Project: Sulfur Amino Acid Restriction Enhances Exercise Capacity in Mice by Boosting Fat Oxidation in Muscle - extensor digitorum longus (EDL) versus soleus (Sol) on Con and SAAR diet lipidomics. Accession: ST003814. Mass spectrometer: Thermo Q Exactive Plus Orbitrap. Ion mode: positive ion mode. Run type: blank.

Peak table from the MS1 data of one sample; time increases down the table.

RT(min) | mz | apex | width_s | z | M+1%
11.68 | 702.212 | 6.6e4 | 130 | - | -
11.68 | 263.163 | 3.8e4 | 27 | - | -
11.68 | 773.616 | 3.7e4 | 7 | - | -
11.70 | 875.762 | 4.9e4 | 16 | - | -
11.70 | 785.730 | 4.4e4 | 17 | - | -
11.70 | 490.337 | 4.3e4 | 27 | - | -
11.70 | 343.302 | 3.8e4 | 10 | - | -
11.70 | 377.325 | 3.2e4 | 10 | - | -
11.72 | 447.403 | 1.1e5 | 10 | - | -
11.72 | 469.385 | 5.9e4 | 7 | - | -
11.72 | 476.285 | 3.4e4 | 9 | - | -
11.75 | 334.307 | 9.5e4 | 9 | - | -
11.75 | 371.325 | 5.3e4 | 20 | - | -
11.75 | 828.718 | 5.1e4 | 20 | - | -
11.75 | 454.373 | 5.0e4 | 112 | - | -
11.75 | 744.679 | 4.0e4 | 11 | - | -
11.75 | 550.321 | 3.5e4 | 10 | - | -
11.75 | 762.698 | 3.3e4 | 14 | - | -
11.75 | 710.024 | 3.3e4 | 11 | - | -
11.75 | 397.182 | 3.3e4 | 16 | - | -
11.77 | 324.325 | 4.3e4 | 11 | - | -
11.77 | 504.316 | 3.9e4 | 6 | - | -
11.77 | 309.130 | 3.5e4 | 11 | - | -
11.80 | 982.890 | 4.5e4 | 7 | - | -
11.80 | 646.378 | 4.1e4 | 29 | - | -
11.80 | 519.513 | 3.7e4 | 6 | - | -
11.82 | 906.670 | 3.5e4 | 11 | - | -
11.82 | 458.310 | 3.3e4 | 6 | - | -
11.84 | 474.305 | 4.4e4 | 13 | - | -
11.84 | 466.379 | 3.4e4 | 10 | - | -
11.87 | 305.156 | 6.5e4 | 200 | - | -
11.87 | 354.336 | 5.4e4 | 10 | - | -
11.87 | 311.145 | 5.0e4 | 66 | - | -
11.87 | 624.235 | 4.9e4 | 34 | - | -
11.87 | 659.480 | 4.8e4 | 10 | - | -
11.87 | 399.198 | 4.2e4 | 13 | - | -
11.87 | 430.388 | 4.1e4 | 11 | - | -
11.87 | 327.141 | 4.1e4 | 13 | - | -
11.87 | 400.320 | 3.9e4 | 20 | - | -
11.89 | 643.576 | 1.2e5 | 11 | 1 | 46
11.89 | 378.211 | 7.7e4 | 94 | - | -
11.89 | 304.284 | 6.9e4 | 33 | - | -
11.89 | 283.282 | 6.6e4 | 28 | - | -
11.89 | 494.565 | 6.4e4 | 11 | - | -
11.89 | 628.498 | 5.8e4 | 106 | - | -
11.89 | 589.947 | 5.4e4 | 172 | - | -
11.89 | 690.018 | 5.0e4 | 76 | - | -
11.89 | 443.181 | 5.0e4 | 31 | - | -
11.89 | 964.712 | 4.6e4 | 20 | - | -
11.89 | 524.451 | 4.5e4 | 20 | - | -
11.89 | 419.225 | 4.2e4 | 21 | - | -
11.89 | 506.347 | 4.2e4 | 20 | - | -
11.89 | 396.331 | 4.1e4 | 29 | - | -
11.89 | 658.996 | 3.9e4 | 14 | - | -
11.92 | 254.247 | 1.9e5 | 11 | - | -
11.92 | 296.294 | 1.7e5 | 10 | - | -
11.92 | 339.140 | 6.7e4 | 163 | - | -
11.92 | 692.015 | 5.7e4 | 53 | - | -
11.92 | 360.104 | 5.1e4 | 6 | - | -
11.92 | 657.271 | 5.0e4 | 14 | - | -
11.92 | 647.643 | 5.0e4 | 9 | - | -
11.92 | 392.227 | 4.0e4 | 13 | - | -
11.94 | 873.216 | 1.7e5 | 9 | 1 | 51
11.94 | 369.383 | 1.5e5 | 11 | - | -
11.94 | 552.196 | 1.3e5 | 10 | - | -
11.94 | 411.393 | 1.1e5 | 11 | - | -
11.94 | 442.325 | 1.1e5 | 10 | - | -
11.94 | 272.185 | 7.3e4 | 155 | - | -
11.94 | 352.320 | 7.2e4 | 101 | - | -
11.94 | 311.293 | 6.4e4 | 51 | - | -
11.94 | 283.114 | 5.5e4 | 64 | - | -
11.94 | 792.735 | 4.8e4 | 43 | - | -
11.94 | 764.572 | 4.7e4 | 16 | - | -
11.94 | 680.636 | 4.6e4 | 17 | - | -
11.94 | 722.587 | 4.2e4 | 17 | - | -
11.94 | 290.159 | 3.7e4 | 39 | - | -
11.96 | 420.403 | 1.7e5 | 9 | - | -
11.96 | 266.283 | 7.5e4 | 86 | - | -
11.96 | 253.104 | 7.2e4 | 40 | - | -
11.96 | 425.359 | 7.0e4 | 9 | - | -
11.96 | 366.108 | 6.0e4 | 182 | - | -
11.96 | 446.289 | 6.0e4 | 89 | - | -
11.96 | 407.312 | 5.9e4 | 17 | - | -
11.96 | 490.315 | 5.8e4 | 103 | - | -
11.96 | 680.653 | 5.4e4 | 7 | - | -
11.96 | 376.317 | 5.1e4 | 9 | - | -
11.96 | 325.161 | 5.1e4 | 11 | - | -
11.96 | 641.538 | 4.4e4 | 9 | - | -
11.96 | 729.591 | 4.4e4 | 19 | - | -
11.96 | 766.530 | 4.1e4 | 14 | - | -
11.96 | 420.245 | 4.0e4 | 6 | - | -
11.96 | 478.863 | 3.8e4 | 10 | - | -
11.96 | 273.166 | 3.8e4 | 13 | - | -
11.96 | 381.187 | 3.7e4 | 20 | - | -
11.96 | 542.425 | 3.5e4 | 6 | - | -
11.99 | 338.145 | 1.4e5 | 4 | - | -
11.99 | 403.377 | 1.2e5 | 9 | - | -
11.99 | 705.636 | 8.7e4 | 14 | - | -
11.99 | 372.346 | 4.8e4 | 26 | - | -
11.99 | 360.207 | 4.5e4 | 50 | 3 | 101
